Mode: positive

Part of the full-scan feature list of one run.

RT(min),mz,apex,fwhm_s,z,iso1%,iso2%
8.01,389.203,1.1e4,3,1,16,22
8.01,280.097,9.1e3,33,-,-,-
8.01,511.279,4.5e3,2,-,-,-
8.01,132.053,4.0e3,2,-,-,-
8.01,333.279,1.4e4,2,1,20,-
8.01,377.243,6.4e3,3,-,-,-
8.01,389.197,6.3e3,3,1,28,38
8.01,763.603,4.2e3,51,-,-,-
8.01,542.356,3.8e3,4,-,-,-
8.02,733.553,1.8e4,51,-,-,-
8.02,520.375,1.0e4,4,1,26,-
8.02,893.554,8.8e3,36,-,-,-
8.02,824.551,8.4e3,36,-,-,-
8.02,575.502,4.8e3,5,-,-,-
8.02,730.523,3.4e3,26,-,-,-
8.02,496.375,3.4e3,3,-,-,-
8.02,909.522,3.2e3,16,-,-,-
8.02,722.505,3.1e3,8,-,-,-
8.02,723.495,6.9e3,24,-,-,-
8.02,186.982,6.5e3,34,-,-,-
8.02,747.597,5.7e3,54,-,-,-
8.02,578.523,2.3e3,14,-,-,-
8.03,422.301,8.3e3,6,1,25,14
8.03,813.680,4.6e3,49,1,50,-
8.03,360.324,3.6e3,5,-,-,-
8.03,406.535,3.5e3,3,-,-,-
8.03,321.314,3.5e3,6,-,-,-
8.03,315.196,3.1e3,15,-,-,-
8.03,743.533,3.1e3,8,-,-,-
8.03,670.421,3.0e3,17,-,-,-
8.03,829.548,2.6e3,13,-,-,-
8.03,735.584,2.4e3,45,-,-,-
8.03,922.476,3.1e3,18,-,-,-
8.03,773.613,2.5e3,23,-,-,-
8.04,882.489,6.7e3,35,-,-,-
8.04,236.070,6.0e3,3,-,-,-
8.04,148.087,5.8e3,58,-,-,-
8.04,840.518,3.3e3,29,-,-,-
8.04,604.439,3.1e3,7,-,-,-
8.04,466.534,2.9e3,3,-,-,-
8.04,560.409,4.8e3,16,1,47,-
8.05,799.541,6.9e3,35,-,-,-
8.05,162.102,3.3e3,5,-,-,-
8.05,700.523,2.8e3,12,-,-,-
8.06,516.386,5.6e3,21,1,43,-
8.06,305.162,3.6e3,3,-,-,-
8.06,89.508,3.1e3,38,-,-,-
8.06,729.581,2.5e3,32,-,-,-
8.06,429.337,2.5e3,10,-,-,-
8.06,128.952,3.1e3,24,-,-,-
8.07,675.541,1.2e4,12,1,40,-
8.07,866.529,3.4e3,2,-,-,-
8.07,284.910,3.1e3,14,-,-,-
8.07,327.198,2.9e3,17,-,-,-
8.08,746.592,1.3e4,52,-,-,-
8.08,760.863,1.7e4,35,-,-,-
8.08,184.074,1.5e4,58,-,-,-
8.08,718.570,6.8e3,48,-,-,-
8.08,744.568,6.4e3,4,-,-,-
8.08,848.538,3.1e3,16,-,-,-
8.08,725.830,2.8e3,20,-,-,-
8.08,743.545,2.6e3,5,-,-,-
8.08,271.158,2.5e3,3,-,-,-
8.09,697.522,1.3e4,11,1,36,-
8.09,766.544,6.7e3,24,-,-,-
8.09,794.589,6.3e3,12,-,-,-
8.09,666.481,5.8e3,2,-,-,-
8.09,894.556,3.9e3,37,1,62,-
8.09,670.419,3.7e3,13,-,-,-
8.09,839.507,3.2e3,32,-,-,-
8.09,829.546,3.1e3,3,-,-,-
8.09,770.608,2.8e3,26,-,-,-
8.09,395.221,1.4e4,3,1,25,37
8.09,752.523,6.6e3,18,1,32,-
8.09,393.219,3.4e3,3,-,-,-
8.09,790.554,2.8e3,10,-,-,-
8.09,764.524,2.7e3,7,-,-,-
8.09,922.477,2.5e3,9,1,65,-
8.10,724.518,1.1e4,44,-,-,-
8.10,835.660,5.5e3,16,-,-,-
8.10,750.534,3.1e3,44,-,-,-
8.10,734.562,1.1e4,50,-,-,-
8.10,836.612,3.5e3,28,-,-,-
8.10,854.560,2.5e3,27,1,39,-
8.10,795.597,2.3e3,4,-,-,-
8.10,604.537,2.3e3,2,-,-,-
8.11,218.151,4.5e3,13,-,-,-
8.11,575.506,4.1e3,2,-,-,-
8.11,437.197,3.7e3,3,-,-,-
8.12,247.170,4.0e3,4,-,-,-
8.12,866.526,3.0e3,7,-,-,-
8.12,384.302,2.6e3,3,-,-,-
8.12,772.610,5.3e3,51,-,-,-
8.12,520.372,3.0e3,3,1,37,-
8.13,236.073,7.0e3,44,-,-,-
8.13,546.390,2.6e3,5,1,35,-
8.13,258.136,2.5e3,9,-,-,-
8.13,744.575,5.9e3,4,-,-,-
8.14,728.577,7.3e3,11,-,-,-
8.14,582.368,7.1e3,55,-,-,-
